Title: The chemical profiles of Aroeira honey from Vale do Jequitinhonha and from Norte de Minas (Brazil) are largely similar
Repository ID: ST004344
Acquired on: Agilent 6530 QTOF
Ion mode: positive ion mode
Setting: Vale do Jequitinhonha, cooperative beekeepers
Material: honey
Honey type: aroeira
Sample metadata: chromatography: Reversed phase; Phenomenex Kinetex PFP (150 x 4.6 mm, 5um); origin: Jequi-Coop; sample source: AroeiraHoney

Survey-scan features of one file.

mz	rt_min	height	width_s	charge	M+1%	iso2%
116.932	7.10	2.0e3	25	-	-	-
134.942	7.11	1.5e3	9	-	-	-
122.969	7.11	1.5e3	16	-	-	-
194.862	7.11	9.3e2	5	-	-	-
150.092	7.11	8.9e2	3	-	-	-
152.980	7.12	1.5e3	6	-	-	-
250.086	7.12	1.1e3	19	-	-	-
394.299	7.12	8.6e2	11	-	-	-
303.143	7.13	1.1e3	3	-	-	-
501.156	7.14	1.2e3	7	-	-	-
335.131	7.14	1.2e3	3	-	-	-
309.096	7.15	1.6e3	3	-	-	-
189.101	7.15	1.3e3	4	-	-	-
104.056	7.15	9.6e2	4	-	-	-
248.127	7.15	8.8e2	3	-	-	-
512.374	7.15	1.7e3	4	1	45	-
185.112	7.15	1.0e3	17	-	-	-
349.140	7.16	3.1e3	5	-	-	-
107.049	7.16	2.9e3	5	-	-	-
276.123	7.16	2.6e3	5	1	26	-
217.107	7.17	2.4e3	7	-	-	-
446.201	7.17	1.3e3	9	-	-	-
175.919	7.18	1.1e3	14	-	-	-
128.951	7.19	2.6e3	75	-	-	-
141.002	7.19	1.4e3	24	-	-	-
273.183	7.20	3.2e3	8	-	-	-
109.944	7.20	2.5e3	3	-	-	-
192.140	7.20	2.1e3	3	-	-	-
123.100	7.20	2.0e3	9	-	-	-
124.040	7.20	2.0e3	5	-	-	-
277.180	7.20	2.0e3	5	-	-	-
299.114	7.20	1.8e3	5	-	-	-
317.114	7.20	1.7e3	5	-	-	-
119.049	7.20	1.4e3	2	-	-	-
235.207	7.20	1.4e3	3	-	-	-
259.206	7.20	1.4e3	2	-	-	-
297.278	7.20	1.2e3	7	-	-	-
147.116	7.20	1.1e3	4	-	-	-
339.251	7.20	1.1e3	4	-	-	-
309.207	7.20	1.1e3	4	-	-	-
163.040	7.20	1.0e3	4	-	-	-
201.124	7.20	1.0e3	11	-	-	-
178.124	7.20	9.2e2	8	-	-	-
111.118	7.20	9.1e2	9	-	-	-
279.161	7.21	3.3e3	4	-	-	-
261.044	7.21	2.4e3	4	-	-	-
109.101	7.21	2.2e3	5	-	-	-
325.272	7.21	2.1e3	9	1	24	-
122.966	7.21	2.0e3	3	-	-	-
363.113	7.21	1.7e3	4	-	-	-
235.170	7.21	1.6e3	4	-	-	-
271.205	7.21	1.6e3	8	-	-	-
273.221	7.21	1.5e3	10	-	-	-
204.981	7.21	1.5e3	4	-	-	-
105.034	7.21	1.5e3	3	-	-	-
145.122	7.21	1.3e3	3	-	-	-
379.281	7.21	1.3e3	3	-	-	-
229.216	7.21	1.3e3	3	-	-	-
129.103	7.21	1.3e3	6	-	-	-
119.086	7.21	1.1e3	6	-	-	-
311.253	7.21	1.1e3	4	-	-	-
133.100	7.21	1.1e3	7	-	-	-
181.068	7.21	1.1e3	4	-	-	-
213.186	7.21	1.1e3	3	-	-	-
137.131	7.21	1.0e3	7	-	-	-
217.054	7.21	9.9e2	5	-	-	-
285.220	7.21	9.6e2	7	-	-	-
162.064	7.21	9.5e2	9	-	-	-
135.117	7.21	9.4e2	5	-	-	-
177.165	7.21	9.4e2	3	-	-	-
279.159	7.21	3.4e3	4	-	-	-
273.186	7.21	2.7e3	6	-	-	-
255.268	7.21	2.3e3	3	-	-	-
167.034	7.21	1.9e3	8	-	-	-
133.065	7.21	1.4e3	4	-	-	-
121.102	7.21	1.0e3	6	-	-	-
150.111	7.21	9.2e2	9	-	-	-
255.173	7.21	9.0e2	6	-	-	-
363.253	7.21	8.9e2	5	-	-	-
237.222	7.21	8.7e2	4	-	-	-
391.285	7.22	2.8e3	88	-	-	-
245.081	7.22	1.7e3	5	-	-	-
341.266	7.22	1.5e3	12	-	-	-
275.237	7.22	1.5e3	6	-	-	-
140.957	7.22	1.4e3	14	-	-	-
161.097	7.22	1.0e3	6	-	-	-
255.213	7.22	9.8e2	4	-	-	-
161.060	7.23	3.5e3	9	-	-	-
943.991	7.23	2.2e3	7	-	-	-
339.105	7.23	2.0e3	23	-	-	-
313.178	7.23	1.4e3	15	-	-	-
391.187	7.23	1.2e3	3	-	-	-
152.905	7.23	1.1e3	8	-	-	-
295.168	7.23	1.1e3	4	-	-	-
135.080	7.23	1.0e3	16	-	-	-
299.165	7.24	1.4e3	6	-	-	-
114.949	7.24	8.7e2	9	-	-	-
129.054	7.25	9.7e2	5	-	-	-
127.072	7.26	1.3e3	23	-	-	-
219.049	7.26	1.1e3	12	-	-	-
